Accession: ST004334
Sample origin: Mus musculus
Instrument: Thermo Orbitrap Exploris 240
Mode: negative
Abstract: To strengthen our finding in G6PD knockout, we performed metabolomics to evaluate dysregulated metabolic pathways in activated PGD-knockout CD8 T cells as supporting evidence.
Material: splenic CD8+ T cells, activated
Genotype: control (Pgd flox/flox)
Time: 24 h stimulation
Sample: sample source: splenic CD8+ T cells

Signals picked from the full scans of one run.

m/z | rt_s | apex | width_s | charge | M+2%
94.981 | 67 | 2.0e6 | 6 | - | -
272.120 | 108 | 1.1e6 | 9 | 2 | -
287.143 | 108 | 1.0e6 | 9 | 2 | -
280.135 | 108 | 7.9e5 | 7 | 2 | -
119.017 | 108 | 7.8e5 | 36 | - | -
116.929 | 108 | 7.8e5 | 17 | - | -
273.127 | 109 | 1.4e7 | 8 | 2 | -
274.126 | 109 | 1.7e6 | 6 | 2 | -
259.112 | 110 | 1.5e6 | 8 | 2 | -
94.981 | 113 | 2.8e6 | 83 | - | -
293.180 | 113 | 9.5e5 | 9 | 1 | 4
230.997 | 113 | 8.9e5 | 10 | 1 | 2
265.148 | 114 | 2.3e6 | 8 | 1 | 3
484.306 | 114 | 1.6e6 | 9 | 1 | 4
485.282 | 115 | 1.2e7 | 8 | 1 | 5
339.198 | 115 | 1.1e7 | 7 | 1 | 4
547.283 | 115 | 1.3e6 | 7 | 1 | 5
89.024 | 115 | 7.9e5 | 24 | - | -
311.169 | 116 | 2.1e7 | 7 | 1 | 4
325.185 | 116 | 1.6e7 | 8 | 1 | 4
297.153 | 117 | 7.2e6 | 7 | 1 | 4
187.007 | 117 | 4.9e6 | 10 | 1 | 4
172.991 | 117 | 1.4e6 | 6 | 1 | 3
188.986 | 117 | 9.8e5 | 8 | 1 | 4
146.909 | 117 | 8.1e5 | 10 | 1 | 43
114.936 | 117 | 7.8e5 | 12 | - | -
281.060 | 118 | 8.5e5 | 16 | 2 | -
126.905 | 120 | 1.1e6 | 6 | - | -
112.986 | 124 | 1.9e6 | 7 | 1 | -
126.905 | 124 | 1.3e6 | 5 | - | -
371.058 | 125 | 3.4e6 | 7 | 1 | 4
271.228 | 131 | 1.6e6 | 6 | 1 | -
82.954 | 132 | 2.5e6 | 6 | - | -
277.145 | 132 | 2.1e6 | 6 | 1 | -
482.175 | 132 | 1.1e6 | 6 | 1 | 10
84.951 | 132 | 8.7e5 | 7 | - | -
370.277 | 133 | 9.4e6 | 6 | 1 | 4
327.233 | 133 | 8.0e6 | 5 | 1 | 3
356.261 | 133 | 1.4e6 | 6 | 1 | -
342.246 | 134 | 1.5e7 | 5 | 1 | 4
303.233 | 134 | 7.7e6 | 5 | 1 | 2
654.303 | 134 | 5.2e6 | 7 | 1 | 4
331.265 | 134 | 3.0e6 | 6 | 1 | -
329.249 | 134 | 2.9e6 | 5 | 1 | -
311.296 | 134 | 2.6e6 | 4 | 1 | -
626.272 | 134 | 1.6e6 | 6 | 1 | -
747.519 | 134 | 1.3e6 | 5 | 1 | 24
309.280 | 134 | 1.1e6 | 5 | 1 | -
297.280 | 134 | 9.1e5 | 5 | 1 | -
567.536 | 135 | 3.6e6 | 5 | 1 | -
305.249 | 135 | 3.6e6 | 4 | 1 | -
328.232 | 135 | 1.3e6 | 3 | 1 | -
307.264 | 135 | 1.0e6 | 5 | - | -
283.264 | 136 | 3.6e8 | 5 | 1 | 2
281.249 | 136 | 4.3e7 | 5 | 1 | 7
314.216 | 136 | 1.7e6 | 5 | 1 | -
207.139 | 136 | 1.6e6 | 6 | 1 | -
70.817 | 136 | 1.2e6 | 5 | - | -
379.251 | 136 | 9.6e5 | 5 | 1 | -
269.249 | 137 | 2.5e7 | 6 | 1 | 1
279.233 | 137 | 1.1e7 | 5 | 1 | -
539.504 | 137 | 5.8e6 | 4 | 1 | 7
352.039 | 137 | 1.7e6 | 5 | 2 | -
227.692 | 137 | 1.6e6 | 6 | - | -
537.489 | 137 | 8.0e5 | 5 | - | -
255.233 | 138 | 7.6e8 | 5 | 1 | 1
511.473 | 138 | 9.5e6 | 4 | 1 | 7
202.079 | 138 | 2.1e6 | 6 | 1 | -
351.219 | 138 | 1.7e6 | 5 | 1 | -
267.233 | 138 | 1.7e6 | 5 | 1 | -
409.310 | 138 | 1.3e6 | 6 | 1 | -
91.022 | 138 | 1.2e6 | 4 | - | -
277.217 | 138 | 7.8e5 | 7 | 1 | -
241.217 | 139 | 2.3e7 | 5 | 1 | 1
253.218 | 139 | 4.2e6 | 5 | 1 | 29
447.133 | 139 | 2.0e6 | 5 | 1 | -
227.693 | 139 | 1.8e6 | 5 | - | -
746.169 | 139 | 1.4e6 | 5 | 1 | 42
146.966 | 139 | 1.1e6 | 7 | - | -
820.187 | 139 | 1.1e6 | 6 | 1 | 40
482.294 | 139 | 1.1e6 | 4 | 1 | -
690.284 | 139 | 9.1e5 | 6 | 1 | -
672.150 | 140 | 1.3e6 | 6 | 1 | 52
227.202 | 141 | 4.8e7 | 5 | 1 | 1
598.131 | 141 | 1.3e6 | 5 | 1 | 27
213.186 | 142 | 4.6e6 | 4 | 1 | -
129.056 | 142 | 3.5e6 | 3 | - | -
293.176 | 142 | 2.6e6 | 5 | 1 | -
297.243 | 142 | 1.5e6 | 6 | 1 | -
149.010 | 142 | 1.4e6 | 7 | - | -
233.155 | 143 | 1.8e7 | 7 | 1 | 1
296.259 | 143 | 1.6e6 | 6 | 1 | -
146.966 | 143 | 1.2e6 | 21 | - | -
524.111 | 143 | 7.9e5 | 6 | 1 | 22
199.170 | 144 | 5.3e6 | 4 | 1 | -
268.228 | 144 | 1.6e6 | 6 | 1 | -
166.040 | 144 | 1.4e6 | 5 | - | -
244.137 | 144 | 1.2e6 | 4 | - | -
205.159 | 145 | 2.9e8 | 6 | 1 | 1
165.041 | 145 | 1.4e7 | 6 | 1 | 6
129.056 | 145 | 1.1e7 | 6 | 1 | -
265.181 | 145 | 5.1e6 | 5 | 1 | -
411.325 | 145 | 4.9e6 | 5 | 1 | 4
351.183 | 145 | 1.7e6 | 6 | 1 | 11
269.212 | 145 | 1.1e6 | 6 | 1 | -
91.022 | 146 | 5.4e6 | 4 | - | -
297.047 | 146 | 2.2e6 | 6 | - | -
185.154 | 146 | 2.0e6 | 5 | 1 | -
202.079 | 146 | 1.7e6 | 5 | 1 | -
356.315 | 146 | 1.1e6 | 6 | 1 | -
299.259 | 146 | 9.6e5 | 7 | 1 | -
373.043 | 146 | 8.9e5 | 8 | 1 | 18
353.047 | 147 | 2.1e7 | 7 | 1 | 4
313.078 | 147 | 1.8e7 | 6 | - | -
314.077 | 147 | 2.8e6 | 6 | 1 | 10
381.193 | 147 | 2.5e6 | 5 | 1 | 9
315.075 | 147 | 2.2e6 | 6 | - | -
278.165 | 147 | 1.5e6 | 6 | 1 | 13
221.154 | 147 | 8.5e5 | 7 | 1 | -
277.166 | 148 | 2.6e7 | 6 | 1 | 7
337.187 | 148 | 1.4e7 | 5 | 1 | 6
211.134 | 148 | 1.1e7 | 5 | 1 | -
248.165 | 148 | 1.2e6 | 6 | 1 | -
223.028 | 149 | 9.5e6 | 3 | 1 | 14
333.091 | 149 | 3.7e6 | 6 | 2 | -
171.139 | 149 | 3.1e6 | 5 | 1 | -
299.081 | 149 | 3.0e6 | 5 | 1 | 8
224.028 | 149 | 1.4e6 | 3 | 1 | 7
359.046 | 149 | 9.5e5 | 6 | 1 | -
239.060 | 150 | 4.1e7 | 5 | 1 | 11
114.936 | 152 | 2.1e6 | 3 | - | -
167.852 | 152 | 1.3e6 | 4 | - | -
78.919 | 152 | 1.2e6 | 7 | - | -
271.228 | 152 | 9.7e5 | 6 | 1 | -
253.145 | 152 | 8.2e5 | 5 | 1 | -
221.104 | 152 | 7.7e5 | 5 | - | -
80.917 | 153 | 1.3e6 | 14 | - | -
473.218 | 154 | 5.5e6 | 6 | 1 | 4
293.161 | 154 | 1.3e6 | 5 | 1 | 5
157.123 | 154 | 1.2e6 | 5 | 1 | -
146.909 | 154 | 7.7e5 | 10 | - | -
279.124 | 154 | 7.6e5 | 6 | 1 | 22
114.936 | 155 | 5.0e6 | 7 | 1 | 44
169.850 | 155 | 2.0e6 | 6 | - | -
203.869 | 155 | 1.3e6 | 5 | 1 | 87
87.009 | 155 | 1.1e6 | 18 | - | -
87.009 | 158 | 1.2e6 | 5 | - | -
165.041 | 159 | 8.4e6 | 5 | 1 | 7
149.010 | 159 | 1.4e6 | 5 | - | -
498.289 | 159 | 1.2e6 | 6 | 1 | 3
225.062 | 159 | 1.0e6 | 5 | 1 | 4
149.061 | 159 | 9.6e5 | 5 | 1 | -
251.114 | 159 | 9.3e5 | 5 | 1 | 5
166.041 | 159 | 8.7e5 | 5 | - | -
116.934 | 160 | 1.3e6 | 6 | - | -
78.919 | 160 | 8.5e5 | 5 | - | -
333.092 | 161 | 3.1e6 | 11 | 1 | 2
147.085 | 162 | 2.7e7 | 5 | 1 | 3
207.106 | 162 | 4.3e6 | 5 | 1 | 3
148.085 | 162 | 1.3e6 | 4 | 1 | -
116.929 | 162 | 8.5e5 | 12 | - | -
94.981 | 163 | 4.0e6 | 6 | - | -
320.102 | 164 | 2.1e6 | 7 | 2 | -
94.981 | 165 | 4.2e6 | 11 | - | -
114.936 | 165 | 1.1e6 | 10 | - | -
307.112 | 168 | 2.7e7 | 8 | 1 | 4
370.107 | 168 | 3.9e6 | 7 | 1 | 4
352.040 | 168 | 1.1e6 | 5 | 2 | -
121.030 | 168 | 1.0e6 | 11 | - | -
87.009 | 169 | 2.9e6 | 6 | 1 | 4
129.056 | 169 | 2.7e6 | 11 | - | -
192.049 | 169 | 8.8e5 | 4 | 1 | 5
115.077 | 169 | 8.7e5 | 4 | - | -
174.059 | 169 | 8.4e5 | 5 | - | -
526.165 | 170 | 2.7e6 | 5 | 1 | 4
192.067 | 170 | 8.5e5 | 3 | 1 | -
176.072 | 170 | 8.4e5 | 4 | 1 | -
429.628 | 170 | 7.9e5 | 3 | 2 | -
75.009 | 171 | 4.3e7 | 3 | - | -
556.326 | 171 | 1.8e6 | 6 | 1 | 6
584.358 | 171 | 1.6e6 | 5 | 1 | 6
75.009 | 172 | 4.6e7 | 4 | - | -
75.009 | 173 | 4.5e7 | 4 | - | -
75.009 | 175 | 4.2e7 | 4 | - | -
75.009 | 179 | 4.3e7 | 8 | - | -
89.024 | 180 | 7.8e5 | 55 | 1 | -
75.009 | 181 | 4.2e7 | 5 | - | -
147.085 | 181 | 2.5e6 | 18 | - | -
169.834 | 181 | 1.2e6 | 4 | - | -
96.970 | 181 | 1.1e6 | 5 | - | -
123.902 | 181 | 8.5e5 | 12 | - | -
167.837 | 181 | 8.3e5 | 4 | - | -
96.970 | 184 | 1.2e6 | 13 | - | -
343.087 | 184 | 9.7e5 | 9 | 1 | 34
123.902 | 184 | 7.8e5 | 5 | - | -
75.009 | 185 | 4.0e7 | 5 | - | -
167.837 | 185 | 1.1e6 | 17 | - | -
169.834 | 186 | 1.7e6 | 5 | - | -
94.981 | 188 | 1.7e6 | 16 | - | -
75.009 | 196 | 3.1e7 | 6 | 1 | -
